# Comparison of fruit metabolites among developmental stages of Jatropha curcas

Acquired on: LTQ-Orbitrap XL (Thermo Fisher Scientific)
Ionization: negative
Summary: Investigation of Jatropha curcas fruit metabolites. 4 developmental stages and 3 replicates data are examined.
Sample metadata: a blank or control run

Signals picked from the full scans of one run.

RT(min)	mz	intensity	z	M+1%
52.04	728.271	4.5e4	-	-
52.04	964.503	4.2e4	-	-
52.04	792.096	4.1e4	-	-
52.04	1305.970	3.5e4	-	-
52.04	671.231	3.4e4	-	-
52.04	124.980	3.2e4	-	-
52.07	717.582	5.7e4	-	-
52.07	577.151	5.2e4	-	-
52.07	781.569	4.5e4	-	-
52.07	679.337	4.2e4	-	-
52.07	726.550	4.0e4	-	-
52.07	350.108	3.8e4	-	-
52.07	1038.840	3.7e4	-	-
52.07	198.024	3.7e4	-	-
52.07	1071.542	3.4e4	-	-
52.10	265.147	5.5e4	-	-
52.10	577.219	4.6e4	-	-
52.10	1394.145	4.1e4	-	-
52.10	953.853	3.6e4	-	-
52.13	766.555	4.8e4	-	-
52.13	991.829	4.2e4	-	-
52.13	752.415	3.8e4	-	-
52.13	1382.105	3.2e4	-	-
52.16	577.309	3.2e4	-	-
52.19	681.539	6.0e4	-	-
52.19	444.921	3.7e4	-	-
52.22	698.482	4.3e4	-	-
52.22	577.130	4.0e4	-	-
52.22	912.570	3.5e4	-	-
52.22	198.026	3.3e4	-	-
52.22	188.734	2.7e4	-	-
52.25	830.546	4.3e4	-	-
52.25	629.230	4.3e4	-	-
52.25	1182.434	4.2e4	-	-
52.28	439.263	3.0e4	-	-
52.28	1396.149	2.9e4	-	-
52.31	1136.657	4.8e4	-	-
52.31	439.933	4.8e4	-	-
52.31	797.570	4.6e4	-	-
52.31	756.564	3.7e4	-	-
52.31	577.503	3.5e4	-	-
52.31	1198.735	2.6e4	-	-
52.31	188.675	2.1e4	-	-
52.34	706.560	4.8e4	-	-
52.34	642.559	3.8e4	-	-
52.34	1111.859	3.0e4	-	-
52.37	366.112	3.6e4	-	-
52.37	517.259	3.1e4	-	-
52.40	1323.128	3.7e4	-	-
52.43	188.733	3.4e4	-	-
52.43	1361.772	3.1e4	-	-
52.43	229.181	2.5e4	-	-
52.43	188.741	2.4e4	-	-
52.46	1272.701	3.5e4	-	-
52.46	1328.113	3.4e4	-	-
52.46	1002.863	2.7e4	-	-
52.49	577.389	5.6e4	-	-
52.49	477.324	5.5e4	-	-
52.49	807.629	5.0e4	-	-
52.49	909.631	3.9e4	-	-
52.49	829.583	2.8e4	-	-
52.49	928.288	2.7e4	-	-
52.52	1019.713	4.0e4	-	-
52.52	523.329	2.8e4	-	-
52.55	577.448	5.1e4	-	-
52.55	1329.115	3.4e4	-	-
52.58	715.606	5.9e4	-	-
52.58	1039.803	4.3e4	-	-
52.58	505.373	2.8e4	-	-
52.61	188.697	5.1e4	-	-
52.61	321.173	4.4e4	-	-
52.61	1497.156	3.3e4	-	-
52.64	1394.143	4.1e4	-	-
52.64	577.559	4.0e4	-	-
52.64	959.571	3.0e4	-	-
52.64	472.450	2.1e4	-	-
52.67	641.555	6.1e4	-	-
52.67	485.281	6.0e4	-	-
52.67	592.049	4.8e4	-	-
52.67	718.589	3.9e4	-	-
52.67	1182.436	3.5e4	-	-
52.67	1283.820	2.7e4	-	-
52.70	1361.173	5.9e4	-	-
52.70	1330.153	5.6e4	-	-
52.70	1432.186	4.7e4	-	-
52.70	198.027	3.4e4	-	-
52.70	792.115	2.8e4	-	-
52.73	1425.144	4.1e4	-	-
52.73	577.638	4.1e4	-	-
52.73	1434.188	3.7e4	-	-
52.76	130.992	3.4e4	-	-
52.76	782.544	2.7e4	-	-
52.79	837.615	4.8e4	-	-
52.79	817.656	4.4e4	-	-
52.79	1216.692	3.4e4	-	-
52.79	517.258	3.2e4	-	-
52.82	577.360	4.4e4	-	-
52.82	701.538	4.3e4	-	-
52.82	577.495	4.1e4	-	-
52.82	1323.647	2.5e4	-	-
52.82	889.571	2.4e4	-	-
52.85	706.544	4.2e4	-	-
52.85	1053.284	3.9e4	-	-
52.85	1111.859	3.4e4	-	-
52.85	1382.108	3.2e4	-	-
52.85	1201.688	3.0e4	-	-
52.88	1433.188	5.1e4	-	-
52.88	1141.722	4.6e4	-	-
52.88	1451.794	3.0e4	-	-
52.88	1380.938	2.7e4	-	-
52.88	188.679	2.4e4	-	-
52.91	577.573	5.5e4	-	-
52.91	991.826	5.3e4	-	-
52.91	642.555	4.9e4	-	-
52.91	1273.702	2.8e4	-	-
52.95	577.619	3.5e4	-	-
52.98	188.730	3.8e4	-	-
53.01	1069.544	4.2e4	-	-
53.01	577.236	3.9e4	-	-
53.01	223.959	3.6e4	-	-
53.01	799.566	3.5e4	-	-
53.01	699.553	3.4e4	-	-
53.01	1089.846	2.4e4	-	-
53.04	445.238	5.8e4	-	-
53.04	802.531	4.3e4	-	-
53.04	577.507	3.7e4	-	-
53.07	577.291	4.0e4	-	-
53.07	366.112	3.6e4	-	-
53.07	1381.942	3.1e4	-	-
53.10	1351.125	5.3e4	-	-
53.10	421.117	4.1e4	-	-
53.10	1121.764	3.5e4	-	-
53.10	293.178	3.4e4	-	-
53.10	838.612	3.3e4	-	-
53.13	699.536	3.7e4	-	-
53.13	448.026	3.6e4	-	-
53.13	327.928	2.6e4	-	-
53.16	577.327	5.5e4	-	-
53.16	1217.697	4.9e4	-	-
53.16	577.346	4.8e4	-	-
53.16	577.192	3.1e4	-	-
53.16	766.556	3.1e4	-	-
53.16	1060.830	2.6e4	-	-
53.16	1083.711	2.6e4	-	-
53.22	953.854	4.7e4	-	-
53.22	305.115	4.5e4	-	-
53.22	1009.693	4.3e4	-	-
53.22	439.933	4.3e4	-	-
53.25	997.523	3.8e4	-	-
53.25	1328.114	3.6e4	-	-
53.25	1216.694	3.5e4	-	-
53.28	1434.190	4.6e4	-	-
53.28	799.565	4.0e4	-	-
53.28	615.223	3.7e4	-	-
53.28	875.548	3.5e4	-	-
53.28	116.928	3.5e4	-	-
53.28	1174.826	3.4e4	-	-
53.31	1070.663	5.1e4	-	-
53.31	321.173	4.6e4	-	-
53.31	350.108	2.8e4	-	-
53.31	685.480	2.7e4	-	-
53.34	577.250	5.1e4	-	-
53.34	1273.704	4.8e4	-	-
53.34	198.034	2.9e4	-	-
53.37	577.356	5.2e4	-	-
53.37	1082.709	3.5e4	-	-
53.37	1496.157	3.1e4	-	-
53.37	1362.772	2.8e4	-	-
53.37	1108.661	2.5e4	-	-
53.40	1059.826	4.5e4	-	-
53.40	323.125	3.3e4	-	-
53.43	641.554	5.1e4	-	-
53.43	577.207	4.8e4	-	-
53.43	1111.857	4.8e4	-	-
53.43	577.278	3.5e4	-	-
53.43	188.739	2.5e4	-	-
53.46	928.288	4.9e4	-	-
53.46	715.572	4.3e4	-	-
53.46	1272.703	3.8e4	-	-
53.46	505.374	3.5e4	-	-
53.49	1001.866	6.1e4	-	-
53.49	699.555	4.9e4	-	-
53.49	1144.678	3.6e4	-	-
53.49	629.230	2.9e4	-	-
53.49	811.533	2.6e4	-	-
53.52	886.553	5.8e4	-	-
53.52	1069.543	5.3e4	-	-
53.52	220.966	3.8e4	-	-
53.52	897.584	3.0e4	-	-
53.52	1017.359	3.0e4	-	-
53.52	188.674	2.8e4	-	-
53.55	1432.187	4.9e4	-	-
53.55	577.435	4.2e4	-	-
53.55	124.980	4.0e4	-	-
53.55	837.607	3.9e4	-	-
53.58	577.474	5.9e4	-	-
53.58	690.588	5.7e4	-	-
53.58	992.831	3.4e4	-	-
53.58	624.278	3.2e4	-	-
53.61	830.546	6.0e4	-	-
53.61	1402.132	5.3e4	-	-
53.61	701.538	5.1e4	-	-
53.61	706.560	3.4e4	-	-
53.61	1201.681	2.4e4	-	-
53.64	1329.116	4.9e4	-	-
53.64	775.543	3.9e4	-	-
53.64	868.296	3.6e4	-	-
53.64	407.264	3.4e4	-	-
53.64	856.563	3.0e4	-	-
53.64	318.886	2.6e4	-	-
53.67	1019.713	6.0e4	-	-
53.67	1331.158	5.3e4	-	-
53.67	829.317	4.9e4	-	-
53.67	991.828	4.7e4	-	-
53.70	995.524	4.9e4	-	-
53.70	1147.690	4.3e4	-	-
53.73	615.223	5.4e4	-	-
53.73	513.300	4.9e4	-	-
53.73	577.381	4.8e4	-	-
53.73	1173.824	4.3e4	-	-
53.73	854.581	3.4e4	-	-
53.73	1254.746	2.7e4	-	-
53.76	802.531	3.9e4	-	-
53.76	757.521	3.6e4	-	-
53.76	1071.539	2.9e4	-	-
53.76	685.479	2.6e4	-	-
53.79	726.551	4.3e4	-	-
53.79	799.565	4.0e4	-	-
53.79	321.173	3.8e4	-	-
53.79	188.742	2.2e4	-	-
53.82	1070.661	5.6e4	-	-
53.82	699.537	5.0e4	-	-
53.82	1009.692	4.0e4	-	-
53.85	904.565	4.5e4	-	-
53.85	837.620	4.0e4	-	-
53.85	577.356	3.9e4	-	-
53.85	416.089	2.4e4	-	-
53.88	627.233	3.5e4	-	-
53.91	1135.653	4.7e4	-	-
53.91	728.270	4.3e4	-	-
53.91	888.549	4.3e4	-	-
53.91	209.055	4.0e4	-	-
53.91	572.064	3.2e4	-	-
53.91	1380.940	2.8e4	-	-
53.94	699.217	4.6e4	-	-
53.94	1395.146	4.4e4	-	-
53.94	1059.825	4.2e4	-	-
53.94	1197.439	2.9e4	-	-
53.98	835.352	6.0e4	-	-
53.98	577.489	5.2e4	-	-
53.98	1216.694	5.1e4	-	-
53.98	954.856	4.5e4	-	-
53.98	577.439	4.4e4	-	-
53.98	706.544	3.4e4	-	-
53.98	912.571	2.8e4	-	-
54.01	756.528	4.6e4	-	-
54.01	577.542	4.5e4	-	-
54.01	700.536	2.7e4	-	-
54.04	133.014	6.1e4	-	-
54.04	1111.858	5.4e4	-	-
54.04	590.051	5.3e4	-	-
54.04	1273.705	3.6e4	-	-
54.04	323.125	3.5e4	-	-
54.04	1332.158	3.3e4	-	-
54.04	887.546	3.2e4	-	-
54.07	1403.134	5.9e4	-	-
54.07	485.281	4.1e4	-	-
54.07	1433.189	4.0e4	-	-
54.07	1436.959	2.4e4	-	-
54.10	1351.123	5.9e4	-	-
54.10	909.632	4.0e4	-	-
54.10	699.534	3.7e4	-	-
54.13	577.365	5.4e4	-	-
54.13	1329.116	4.9e4	-	-
54.13	577.225	3.9e4	-	-
54.13	1182.436	3.7e4	-	-
54.16	577.250	3.5e4	-	-
54.16	1394.142	3.5e4	-	-
54.16	756.561	3.2e4	-	-
54.19	1286.150	5.4e4	-	-
54.22	690.588	4.4e4	-	-
54.22	912.569	3.4e4	-	-
54.25	477.324	5.2e4	-	-
54.25	1126.668	4.9e4	-	-
54.25	886.453	4.3e4	-	-
54.28	577.200	5.5e4	-	-
54.28	829.317	4.8e4	-	-
54.28	1069.543	3.9e4	-	-
54.28	1082.708	3.4e4	-	-
54.28	837.612	3.3e4	-	-
54.31	1174.826	4.8e4	-	-
54.31	416.088	4.3e4	-	-
54.31	792.161	4.0e4	-	-
54.31	799.565	3.7e4	-	-
54.31	323.126	3.7e4	-	-
54.31	766.556	3.6e4	-	-
54.34	1121.763	5.1e4	-	-
54.34	576.983	4.6e4	-	-
54.37	1141.721	4.2e4	-	-
54.37	781.567	3.6e4	-	-
54.37	199.195	2.5e4	-	-
54.40	577.098	5.2e4	-	-
54.40	439.933	3.6e4	-	-
54.40	305.115	3.5e4	-	-
54.40	802.532	3.5e4	-	-
54.40	1176.823	3.5e4	-	-
54.40	576.947	3.1e4	-	-
54.43	1053.282	4.7e4	-	-
54.43	577.032	4.4e4	-	-
54.43	366.112	4.0e4	-	-
54.46	681.540	4.8e4	-	-
54.46	1497.159	4.1e4	-	-
54.46	699.550	3.5e4	-	-
54.49	294.182	5.6e4	-	-
54.49	690.588	4.6e4	-	-
54.49	807.628	4.2e4	-	-
54.49	223.959	3.8e4	-	-
54.49	198.042	3.5e4	-	-
54.49	718.587	3.5e4	-	-
54.49	1329.114	3.0e4	-	-
54.52	485.278	4.3e4	-	-
54.55	868.294	4.3e4	-	-
54.55	997.521	3.3e4	-	-
54.55	905.560	3.2e4	-	-
54.58	935.756	6.2e4	1	82
54.58	1068.702	5.9e4	-	-
54.58	1425.141	4.5e4	-	-
54.58	1217.696	3.5e4	-	-
54.58	1328.113	3.3e4	-	-
54.61	699.536	4.5e4	-	-
54.61	726.550	3.9e4	-	-
54.61	1254.745	3.6e4	-	-
54.61	1017.358	3.6e4	-	-
54.61	1498.162	2.8e4	-	-
54.64	577.080	5.6e4	-	-
54.64	551.235	4.2e4	-	-
54.64	887.548	4.1e4	-	-
54.64	992.831	3.5e4	-	-
54.64	834.359	3.0e4	-	-
54.67	1060.829	4.6e4	-	-
54.67	1330.156	4.0e4	-	-
54.67	775.543	4.0e4	-	-
54.67	995.524	3.1e4	-	-
54.70	1200.685	5.4e4	-	-
54.73	1196.437	4.9e4	-	-
54.73	577.254	4.7e4	-	-
54.73	1019.713	4.3e4	-	-
54.73	1273.704	4.1e4	-	-
54.73	951.641	4.0e4	-	-
54.73	792.167	3.7e4	-	-
54.73	1332.159	3.4e4	-	-
54.73	701.537	3.3e4	-	-
54.73	592.048	3.2e4	-	-
54.76	830.546	5.8e4	-	-
54.76	1433.188	5.0e4	-	-
54.76	740.529	4.7e4	-	-
54.76	441.931	4.4e4	-	-
54.76	892.314	3.8e4	-	-
54.76	505.373	2.6e4	-	-
54.79	577.190	4.6e4	-	-
54.79	553.232	3.9e4	-	-
54.82	1069.543	6.1e4	-	-
54.82	477.324	4.0e4	-	-
54.82	1323.128	3.1e4	-	-
54.82	939.518	2.2e4	-	-
54.86	577.065	4.8e4	-	-
54.86	1272.701	4.4e4	-	-
54.86	837.611	3.4e4	-	-
54.86	350.108	3.3e4	-	-
54.86	886.455	3.2e4	-	-
54.86	188.738	3.1e4	-	-
54.86	977.581	2.4e4	-	-
54.89	1018.711	5.3e4	-	-
54.89	1136.658	4.2e4	-	-
54.89	817.656	4.2e4	-	-
54.89	757.521	3.8e4	-	-
54.89	160.959	2.8e4	-	-
54.92	489.245	3.8e4	-	-
54.92	198.045	3.2e4	-	-
54.92	1182.436	2.7e4	-	-
54.92	220.966	2.4e4	-	-
54.95	577.173	5.0e4	-	-
54.95	513.300	3.6e4	-	-
54.95	577.116	3.1e4	-	-
54.98	577.217	5.5e4	-	-
54.98	321.173	4.0e4	-	-
54.98	1144.679	3.7e4	-	-
54.98	849.574	3.0e4	-	-
55.01	572.063	3.3e4	-	-
55.01	685.479	2.4e4	-	-
55.04	1286.150	6.0e4	-	-
55.04	699.553	4.8e4	-	-
55.04	1111.856	4.5e4	-	-
55.04	775.539	4.0e4	-	-
55.04	1059.826	3.6e4	-	-
55.04	856.562	3.1e4	-	-
55.04	642.556	2.5e4	-	-
55.07	649.363	5.0e4	-	-
55.07	577.160	4.9e4	-	-
55.07	577.192	4.2e4	-	-
